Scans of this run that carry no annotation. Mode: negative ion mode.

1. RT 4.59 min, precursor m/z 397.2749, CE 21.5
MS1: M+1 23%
#mass/charge|relative abundance
68.9219|13
68.9261|3
163.0325|16
163.1119|1
221.1547|1
337.2184|1
340.2048|1
397.2748|100

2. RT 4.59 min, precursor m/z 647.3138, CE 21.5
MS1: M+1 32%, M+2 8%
#mass/charge|relative abundance
68.9942|13
112.9842|100

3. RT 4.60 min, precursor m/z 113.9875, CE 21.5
#mass/charge|relative abundance
68.9942|100
69.9976|83
97.9299|79
113.9875|17

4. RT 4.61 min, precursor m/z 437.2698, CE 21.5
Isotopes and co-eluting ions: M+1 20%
#mass/charge|relative abundance
112.9845|2
113.8894|1
163.0325|2
254.8942|1
283.2650|3
392.9878|2
437.2691|100

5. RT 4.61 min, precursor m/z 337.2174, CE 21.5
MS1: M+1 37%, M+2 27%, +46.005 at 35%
#mass/charge|relative abundance
51.0227|1
71.9526|1
100.8547|1
115.9830|1
163.0326|2
170.0429|1
246.8235|14
247.8230|2
337.2174|100

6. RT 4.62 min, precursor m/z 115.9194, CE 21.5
#mass/charge|relative abundance
70.4021|2
99.9244|11
115.9194|100

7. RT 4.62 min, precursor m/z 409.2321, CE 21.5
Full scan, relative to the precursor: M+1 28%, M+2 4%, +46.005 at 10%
#mass/charge|relative abundance
163.0325|100

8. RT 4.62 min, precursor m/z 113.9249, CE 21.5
#mass/charge|relative abundance
68.9942|16
69.9976|14
97.9299|14
113.9249|100

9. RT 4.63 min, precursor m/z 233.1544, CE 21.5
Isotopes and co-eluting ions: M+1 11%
#mass/charge|relative abundance
70.9631|1
70.9671|2
80.0997|1
83.0488|1
86.0576|1
163.0327|1
205.0428|1
233.1543|100

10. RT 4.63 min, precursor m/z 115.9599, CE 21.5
#mass/charge|relative abundance
99.9244|100
115.9620|5

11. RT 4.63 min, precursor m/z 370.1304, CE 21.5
#mass/charge|relative abundance
81.8898|2
97.9296|6
113.9247|4
134.0078|2
142.9276|6
313.0590|3
314.0669|3
325.1320|11
370.1305|100

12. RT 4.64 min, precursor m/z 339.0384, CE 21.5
#mass/charge|relative abundance
72.9923|3
163.0325|5
163.1118|20
176.0043|35
177.0122|14
195.0745|3
248.8255|9
321.2075|8
339.0381|100

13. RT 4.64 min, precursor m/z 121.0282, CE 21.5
#mass/charge|relative abundance
59.7546|2
63.6137|3
69.6068|43
97.2639|4
117.6387|3
121.0282|100

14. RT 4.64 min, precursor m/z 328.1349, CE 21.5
#mass/charge|relative abundance
99.9243|100
116.9270|10
117.9275|7
162.0245|4
165.9780|61

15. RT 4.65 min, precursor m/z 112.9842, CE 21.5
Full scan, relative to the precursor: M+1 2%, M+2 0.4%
#mass/charge|relative abundance
68.9942|100
112.9842|10

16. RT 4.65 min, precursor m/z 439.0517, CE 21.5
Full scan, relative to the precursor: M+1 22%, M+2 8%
#mass/charge|relative abundance
68.9942|9
112.9843|84
325.0588|100

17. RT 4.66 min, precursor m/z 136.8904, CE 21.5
#mass/charge|relative abundance
93.0331|39
136.8905|100

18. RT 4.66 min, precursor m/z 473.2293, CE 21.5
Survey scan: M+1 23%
#mass/charge|relative abundance
68.9941|4
112.9842|44
163.0325|100
165.9780|41
166.9818|12

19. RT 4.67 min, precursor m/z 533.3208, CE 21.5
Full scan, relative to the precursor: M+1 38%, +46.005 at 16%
#mass/charge|relative abundance
163.0325|100

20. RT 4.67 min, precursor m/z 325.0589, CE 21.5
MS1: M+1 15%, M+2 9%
#mass/charge|relative abundance
162.0247|30
163.0325|14
325.0588|100

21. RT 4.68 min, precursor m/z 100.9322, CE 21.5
#mass/charge|relative abundance
83.9294|1
100.9321|100

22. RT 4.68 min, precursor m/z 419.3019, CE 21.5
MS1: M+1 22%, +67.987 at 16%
#mass/charge|relative abundance
50.0529|23
53.0389|24
53.9034|22
87.9840|24
163.0322|54
199.8505|49
200.8513|100
201.8584|53
302.8211|26

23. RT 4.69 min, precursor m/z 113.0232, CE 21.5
#mass/charge|relative abundance
68.9942|100

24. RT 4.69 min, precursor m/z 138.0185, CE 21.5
#mass/charge|relative abundance
67.0467|4
68.9793|18
68.9834|85
85.0740|4
94.0363|4
103.1348|4
108.0201|14
110.0498|5
114.0763|4
138.0185|100

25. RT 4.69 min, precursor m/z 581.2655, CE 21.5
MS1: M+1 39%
#mass/charge|relative abundance
68.9941|12
91.0206|15
112.9842|100
115.9194|6
158.9746|6
163.0322|23
165.0399|5
223.0277|16
239.0592|14
571.7036|4

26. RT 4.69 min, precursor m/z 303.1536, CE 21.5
#mass/charge|relative abundance
71.0152|28
99.9245|20
115.9193|35
116.9269|20
144.9221|35
163.0325|67
199.8495|28
200.8586|65
275.1596|32
303.1537|100

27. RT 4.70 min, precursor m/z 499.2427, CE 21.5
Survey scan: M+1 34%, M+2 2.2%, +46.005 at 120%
#mass/charge|relative abundance
163.0325|13
163.1117|1
323.1227|3
499.2426|100

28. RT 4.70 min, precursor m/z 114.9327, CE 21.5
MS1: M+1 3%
#mass/charge|relative abundance
68.9942|9
70.9487|5
97.9297|9
99.9243|93
114.9327|100

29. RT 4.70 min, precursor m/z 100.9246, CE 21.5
#mass/charge|relative abundance
99.9244|29
100.8988|1
100.9247|23
100.9322|100
100.9621|1

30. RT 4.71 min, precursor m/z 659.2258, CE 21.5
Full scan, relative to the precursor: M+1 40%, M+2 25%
#mass/charge|relative abundance
100.9322|19
115.9194|48
158.9745|100
163.0328|5

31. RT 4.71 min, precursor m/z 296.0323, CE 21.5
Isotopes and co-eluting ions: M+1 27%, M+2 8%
#mass/charge|relative abundance
59.0572|1
277.2165|1
296.0322|100

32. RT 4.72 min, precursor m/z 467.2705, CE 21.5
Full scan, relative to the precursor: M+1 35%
#mass/charge|relative abundance
51.9174|1
51.9200|6
146.0474|10
163.0322|1
467.2703|100

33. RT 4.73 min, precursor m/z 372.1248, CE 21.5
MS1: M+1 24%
#mass/charge|relative abundance
99.9243|64
100.9323|15
115.9195|40
116.9271|7
144.9222|39
327.1271|100
372.1293|9

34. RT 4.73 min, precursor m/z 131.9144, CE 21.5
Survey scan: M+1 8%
#mass/charge|relative abundance
99.9244|6
100.9320|6
115.9194|100

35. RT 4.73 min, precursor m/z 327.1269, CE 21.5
#mass/charge|relative abundance
68.9842|30
99.9245|2
116.9271|12
162.0247|27
163.0327|14
164.0205|22
164.0342|3
165.0282|10
165.9779|4
327.1263|100

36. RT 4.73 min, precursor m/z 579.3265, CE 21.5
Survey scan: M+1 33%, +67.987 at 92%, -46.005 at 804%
#mass/charge|relative abundance
52.0311|5
112.9841|7
147.0044|6
163.0325|100
163.1912|6
164.9960|7
246.2038|6
291.7581|5
442.7310|7
442.7936|6

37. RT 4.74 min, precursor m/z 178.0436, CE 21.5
#mass/charge|relative abundance
84.9890|5
134.8738|15
134.9865|10
145.0401|5
146.0471|12
150.9529|5
156.1813|3
162.0246|71
178.0434|100

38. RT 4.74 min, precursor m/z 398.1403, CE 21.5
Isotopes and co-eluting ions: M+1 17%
#mass/charge|relative abundance
70.0345|28
70.0387|9
99.9243|69
100.9323|13
115.9195|34
144.9226|39
163.0327|24
164.0358|15
353.1423|100
369.9639|4

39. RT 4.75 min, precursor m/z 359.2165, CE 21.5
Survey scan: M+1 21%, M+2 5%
#mass/charge|relative abundance
147.0553|6
162.0243|5
163.0325|43
297.2343|2
331.2216|25
359.2164|100

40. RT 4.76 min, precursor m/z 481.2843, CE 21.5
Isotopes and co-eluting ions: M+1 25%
#mass/charge|relative abundance
133.8514|1
163.0317|2
197.0113|1
283.2654|5
284.2660|3
304.7843|1
332.2311|1
353.3082|1
409.3135|1
481.2834|100

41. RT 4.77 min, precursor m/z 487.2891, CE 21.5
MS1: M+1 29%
#mass/charge|relative abundance
68.9942|13
112.9842|100
115.9193|7
158.9746|11
163.0327|4

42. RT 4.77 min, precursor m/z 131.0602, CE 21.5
#mass/charge|relative abundance
87.0436|8
98.9377|7
99.9244|20
113.9249|68
131.0603|100

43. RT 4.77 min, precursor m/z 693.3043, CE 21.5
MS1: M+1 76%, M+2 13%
#mass/charge|relative abundance
100.9322|23
112.9838|5
115.9194|46
158.9743|100
163.0320|6

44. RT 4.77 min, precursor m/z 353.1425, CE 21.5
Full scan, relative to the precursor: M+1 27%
#mass/charge|relative abundance
99.9245|1
115.0680|1
115.9192|2
116.9271|10
129.0221|1
222.7879|1
254.0596|1
309.1535|1
353.1429|100

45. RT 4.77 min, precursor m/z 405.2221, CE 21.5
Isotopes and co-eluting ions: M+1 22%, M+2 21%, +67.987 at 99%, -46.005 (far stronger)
#mass/charge|relative abundance
50.0234|10
359.2164|100
398.7856|14

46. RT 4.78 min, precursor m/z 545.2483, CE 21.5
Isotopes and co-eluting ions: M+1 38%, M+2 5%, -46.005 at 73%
#mass/charge|relative abundance
163.0325|12
499.2426|100

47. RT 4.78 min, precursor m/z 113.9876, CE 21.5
#mass/charge|relative abundance
68.9942|100
69.9976|83
97.9298|68
113.9877|19

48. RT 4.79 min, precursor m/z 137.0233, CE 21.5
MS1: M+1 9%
#mass/charge|relative abundance
93.0331|100
107.9119|5
108.0203|8
137.0232|85

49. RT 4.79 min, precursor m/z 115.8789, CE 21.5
#mass/charge|relative abundance
69.1579|47
99.9243|100

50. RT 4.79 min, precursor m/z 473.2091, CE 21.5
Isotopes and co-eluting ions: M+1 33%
#mass/charge|relative abundance
68.9943|8
69.9880|12
112.9842|68
115.9194|6
163.0326|100
165.9780|32
166.9813|13
455.2100|6

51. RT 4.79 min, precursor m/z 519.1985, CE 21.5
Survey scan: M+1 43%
#mass/charge|relative abundance
50.0610|5
100.9323|14
115.9192|43
153.1231|6
158.9745|100
163.0324|24
165.9776|15
349.7828|6
362.2164|6
511.4034|6

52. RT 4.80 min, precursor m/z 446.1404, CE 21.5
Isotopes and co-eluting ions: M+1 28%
#mass/charge|relative abundance
70.9856|32
99.9243|64
100.9322|13
115.9194|32
144.8891|5
144.9221|52
237.8879|6
401.1426|100
402.1499|11

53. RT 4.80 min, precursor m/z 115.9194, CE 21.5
#mass/charge|relative abundance
99.9243|12
115.9194|100

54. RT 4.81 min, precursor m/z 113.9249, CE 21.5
#mass/charge|relative abundance
68.9943|14
69.9976|14
97.9299|11
113.9249|100

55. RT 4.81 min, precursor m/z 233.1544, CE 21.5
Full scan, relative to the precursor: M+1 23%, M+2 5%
#mass/charge|relative abundance
83.0487|2
95.9938|1
163.0316|1
165.8467|1
188.9410|1
233.1543|100

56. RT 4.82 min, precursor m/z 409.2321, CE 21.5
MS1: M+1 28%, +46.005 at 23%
#mass/charge|relative abundance
163.0325|100

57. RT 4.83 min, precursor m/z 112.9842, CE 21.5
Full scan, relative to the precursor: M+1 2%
#mass/charge|relative abundance
68.9942|100
112.9843|9

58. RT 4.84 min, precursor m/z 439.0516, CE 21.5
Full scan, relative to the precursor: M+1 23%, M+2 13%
#mass/charge|relative abundance
68.9942|9
112.9842|81
162.0253|5
163.0325|5
325.0587|100

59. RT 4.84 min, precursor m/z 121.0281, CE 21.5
#mass/charge|relative abundance
70.8889|2
121.0282|100

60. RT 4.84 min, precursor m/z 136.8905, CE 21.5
#mass/charge|relative abundance
53.2922|2
53.4039|2
65.1595|2
69.5597|24
69.5639|4
93.0331|34
97.2698|3
97.6242|2
104.5116|2
136.8905|100

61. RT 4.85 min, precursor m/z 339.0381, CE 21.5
#mass/charge|relative abundance
163.1116|11
169.0769|4
176.0040|31
177.0120|14
248.8250|12
298.8843|3
321.2082|10
339.0380|100

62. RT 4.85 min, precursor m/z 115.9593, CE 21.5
#mass/charge|relative abundance
99.9243|100

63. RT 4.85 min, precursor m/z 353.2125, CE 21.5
#mass/charge|relative abundance
99.9242|10
100.9322|2
115.9196|3
116.9271|20
142.1311|2
177.0929|3
285.7787|2
309.1528|4
341.1421|3
353.2106|100

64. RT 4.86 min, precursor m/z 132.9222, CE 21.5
#mass/charge|relative abundance
100.9321|9
115.9194|100
116.9196|5
132.9222|19

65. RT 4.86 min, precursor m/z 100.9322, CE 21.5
#mass/charge|relative abundance
83.9292|1
100.9322|100

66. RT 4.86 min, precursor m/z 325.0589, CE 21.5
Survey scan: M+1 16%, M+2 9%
#mass/charge|relative abundance
162.0247|29
163.0325|16
325.0588|100

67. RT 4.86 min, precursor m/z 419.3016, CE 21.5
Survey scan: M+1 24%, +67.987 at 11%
#mass/charge|relative abundance
57.0171|23
108.9051|26
125.1572|25
199.8504|93
200.8521|100
201.8587|68
377.3647|29

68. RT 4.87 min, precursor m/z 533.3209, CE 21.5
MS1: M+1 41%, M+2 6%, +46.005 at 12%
#mass/charge|relative abundance
163.0325|100

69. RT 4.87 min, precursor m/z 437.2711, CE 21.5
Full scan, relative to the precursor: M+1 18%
#mass/charge|relative abundance
71.0175|4
71.0207|1
112.9842|1
121.9829|1
144.9369|1
152.9853|4
283.2642|6
292.7957|1
362.7194|1
437.2662|100

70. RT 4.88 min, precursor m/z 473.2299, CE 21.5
#mass/charge|relative abundance
112.9843|38
163.0325|100
165.9780|63
166.9814|28

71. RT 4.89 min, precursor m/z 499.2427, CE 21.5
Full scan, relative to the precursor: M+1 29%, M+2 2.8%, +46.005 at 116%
#mass/charge|relative abundance
163.0326|13
163.1121|1
323.1221|3
499.2427|100

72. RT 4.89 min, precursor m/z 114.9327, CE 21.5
#mass/charge|relative abundance
68.9943|8
97.9298|9
99.9243|96
114.9327|100

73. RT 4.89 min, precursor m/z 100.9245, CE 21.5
#mass/charge|relative abundance
70.9482|7
100.9247|100

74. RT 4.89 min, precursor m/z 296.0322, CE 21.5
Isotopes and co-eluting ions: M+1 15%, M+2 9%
#mass/charge|relative abundance
77.8932|1
158.0523|1
262.8581|1
277.2165|1
277.7319|1
296.0321|100

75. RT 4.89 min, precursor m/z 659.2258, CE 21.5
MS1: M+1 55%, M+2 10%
#mass/charge|relative abundance
70.8969|5
100.9322|17
115.9194|44
158.9744|100
163.0330|7

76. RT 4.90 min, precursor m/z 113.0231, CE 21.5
#mass/charge|relative abundance
68.9943|100

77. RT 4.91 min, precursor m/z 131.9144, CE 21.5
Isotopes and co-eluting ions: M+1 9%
#mass/charge|relative abundance
99.9243|7
100.9321|5
115.9194|100

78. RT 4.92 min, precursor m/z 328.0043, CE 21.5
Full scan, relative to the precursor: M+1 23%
#mass/charge|relative abundance
162.0246|5
163.0301|6
164.0207|5
165.9781|100
328.0048|27

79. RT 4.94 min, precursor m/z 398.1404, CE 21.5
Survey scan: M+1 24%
#mass/charge|relative abundance
99.9244|60
100.9324|14
115.9194|40
116.9273|6
144.9223|44
163.0326|9
164.0359|4
353.1428|100

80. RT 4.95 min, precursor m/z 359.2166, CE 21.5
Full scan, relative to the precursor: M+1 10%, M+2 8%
#mass/charge|relative abundance
62.9795|2
90.9779|2
147.0553|6
162.0255|7
163.0324|41
199.8511|4
291.1405|2
319.0637|2
331.2215|21
359.2165|100

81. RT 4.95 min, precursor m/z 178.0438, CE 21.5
#mass/charge|relative abundance
134.8743|12
134.9867|8
146.0473|7
161.8883|4
162.0247|62
178.0435|100

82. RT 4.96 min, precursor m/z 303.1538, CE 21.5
#mass/charge|relative abundance
99.9246|25
100.9319|16
115.9197|50
116.9272|26
144.9224|49
163.0328|64
199.8501|60
200.8582|88
275.1583|32
303.1539|100

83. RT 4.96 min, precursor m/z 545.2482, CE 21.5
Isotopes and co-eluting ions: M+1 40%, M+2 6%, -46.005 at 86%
#mass/charge|relative abundance
163.0325|11
499.2427|100

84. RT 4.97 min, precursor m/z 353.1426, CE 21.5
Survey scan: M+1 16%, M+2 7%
#mass/charge|relative abundance
99.9244|3
100.9326|1
115.9192|2
116.9272|10
309.1530|1
335.1330|1
349.1100|1
353.1428|100

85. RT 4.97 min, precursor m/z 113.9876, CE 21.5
#mass/charge|relative abundance
68.9942|100
69.9976|88
97.9299|62
113.9878|14

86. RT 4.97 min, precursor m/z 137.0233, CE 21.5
#mass/charge|relative abundance
69.1256|51
69.1299|63
93.0331|100
97.2685|6
101.2224|6
122.8178|6
123.4405|5
137.0233|79

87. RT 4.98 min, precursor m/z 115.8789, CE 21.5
#mass/charge|relative abundance
99.9243|100

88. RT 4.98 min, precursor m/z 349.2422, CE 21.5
#mass/charge|relative abundance
65.0412|1
70.5914|7
307.8871|1
349.2418|100

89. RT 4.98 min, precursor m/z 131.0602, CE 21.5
#mass/charge|relative abundance
85.0643|3
87.0435|9
98.9378|4
99.9244|20
113.9249|66
131.0603|100

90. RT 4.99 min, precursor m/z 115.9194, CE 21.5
#mass/charge|relative abundance
99.9243|10
115.9194|100

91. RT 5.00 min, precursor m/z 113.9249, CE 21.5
#mass/charge|relative abundance
68.9942|18
69.9976|17
97.9298|11
113.9249|100

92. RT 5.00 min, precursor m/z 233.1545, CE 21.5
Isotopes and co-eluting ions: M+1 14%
#mass/charge|relative abundance
83.0486|1
94.0135|1
106.0392|1
116.1362|1
157.9129|1
163.0324|1
168.2073|1
188.9418|1
233.1543|100

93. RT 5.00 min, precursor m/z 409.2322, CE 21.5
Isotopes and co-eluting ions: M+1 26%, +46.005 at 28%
#mass/charge|relative abundance
69.9896|9
163.0325|100

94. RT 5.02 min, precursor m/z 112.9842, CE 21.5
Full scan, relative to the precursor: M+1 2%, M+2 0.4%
#mass/charge|relative abundance
68.9942|100
112.9842|10

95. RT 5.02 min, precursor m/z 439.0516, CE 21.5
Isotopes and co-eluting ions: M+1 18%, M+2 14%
#mass/charge|relative abundance
68.9942|7
112.9842|71
325.0587|100

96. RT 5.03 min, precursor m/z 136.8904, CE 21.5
#mass/charge|relative abundance
70.9659|8
93.0331|38
136.8905|100

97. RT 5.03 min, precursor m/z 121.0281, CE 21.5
#mass/charge|relative abundance
54.0799|3
61.9757|3
94.0283|5
121.0281|100

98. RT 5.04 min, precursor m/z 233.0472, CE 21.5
#mass/charge|relative abundance
83.0486|6
94.8692|2
98.0693|3
130.8300|2
188.9433|3
233.0466|100

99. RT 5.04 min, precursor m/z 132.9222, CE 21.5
#mass/charge|relative abundance
100.9322|9
115.9194|100
116.9195|4
132.9222|21

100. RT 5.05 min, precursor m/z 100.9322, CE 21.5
#mass/charge|relative abundance
99.9243|24
100.9247|20
100.9321|100
100.9666|1

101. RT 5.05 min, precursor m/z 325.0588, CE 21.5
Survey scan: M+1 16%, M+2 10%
#mass/charge|relative abundance
161.0170|1
162.0247|29
163.0325|14
325.0588|100

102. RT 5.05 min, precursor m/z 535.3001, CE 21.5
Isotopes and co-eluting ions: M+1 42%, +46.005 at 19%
#mass/charge|relative abundance
163.0325|100

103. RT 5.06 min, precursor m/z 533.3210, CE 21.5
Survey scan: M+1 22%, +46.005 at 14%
#mass/charge|relative abundance
158.9747|5
163.0325|100
533.3217|6

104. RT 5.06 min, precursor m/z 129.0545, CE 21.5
#mass/charge|relative abundance
84.9371|22
84.9837|24
85.0279|24
99.9242|100
101.0231|17
121.8374|13
129.0545|27

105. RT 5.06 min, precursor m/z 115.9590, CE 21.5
#mass/charge|relative abundance
70.2442|16
99.9243|100

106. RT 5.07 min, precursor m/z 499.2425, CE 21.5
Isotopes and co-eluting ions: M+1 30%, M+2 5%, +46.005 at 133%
#mass/charge|relative abundance
163.0325|12
163.1121|1
323.1228|3
499.2426|100

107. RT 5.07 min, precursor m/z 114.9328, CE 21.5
#mass/charge|relative abundance
68.9942|7
97.9298|10
99.9243|95
114.9327|100

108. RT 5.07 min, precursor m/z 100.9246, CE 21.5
#mass/charge|relative abundance
99.9244|27
100.8983|1
100.9247|21
100.9321|100
100.9625|1

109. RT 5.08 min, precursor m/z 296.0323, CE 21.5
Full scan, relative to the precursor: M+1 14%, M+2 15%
#mass/charge|relative abundance
195.1387|1
245.7365|1
277.2180|2
296.0322|100

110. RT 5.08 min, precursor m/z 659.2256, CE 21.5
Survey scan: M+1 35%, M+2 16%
#mass/charge|relative abundance
100.9322|24
115.9194|51
158.9744|100
163.0325|15
165.9779|6
303.1961|6
321.2080|4

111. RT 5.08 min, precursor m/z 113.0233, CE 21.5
#mass/charge|relative abundance
68.9943|100

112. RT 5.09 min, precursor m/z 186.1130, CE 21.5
#mass/charge|relative abundance
68.9849|5
106.1278|7
108.1460|5
125.0959|65
134.1606|5
142.8965|6
158.8920|16
186.1125|100

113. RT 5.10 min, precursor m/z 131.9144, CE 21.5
#mass/charge|relative abundance
99.9244|6
100.9321|6
115.9194|100

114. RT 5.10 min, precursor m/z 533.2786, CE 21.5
#mass/charge|relative abundance
158.9745|6
163.0325|100

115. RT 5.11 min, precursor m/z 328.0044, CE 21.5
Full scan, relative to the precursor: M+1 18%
#mass/charge|relative abundance
162.0248|13
163.0286|5
164.0204|6
165.0244|8
165.9781|100
328.0046|26

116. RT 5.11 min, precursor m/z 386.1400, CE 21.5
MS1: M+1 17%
#mass/charge|relative abundance
63.0811|10
99.9243|62
100.9322|25
115.9193|32
144.9223|28
214.1046|8
341.1429|100
347.6944|9
358.2406|13
386.1406|9

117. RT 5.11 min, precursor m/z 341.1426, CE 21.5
#mass/charge|relative abundance
90.9321|4
116.9273|7
146.9222|17
149.9350|11
192.9283|9
193.9257|8
206.8736|7
207.8715|6
227.1289|13
341.1427|100

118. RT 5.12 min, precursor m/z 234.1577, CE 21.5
#mass/charge|relative abundance
71.1562|9
71.1614|15
71.1648|8
71.1680|6
72.3670|4
72.3712|4
83.5983|4
108.1843|4
207.7485|4
234.1579|100

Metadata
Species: Solanum lycopersicum
Acquired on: Thermo Q Exactive Plus Orbitrap
Material: roots
Treatment: control (no waterlogging)
Strain: Moneymaker
Extract: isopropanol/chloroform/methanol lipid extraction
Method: C30 reversed phase, negative mode
Sample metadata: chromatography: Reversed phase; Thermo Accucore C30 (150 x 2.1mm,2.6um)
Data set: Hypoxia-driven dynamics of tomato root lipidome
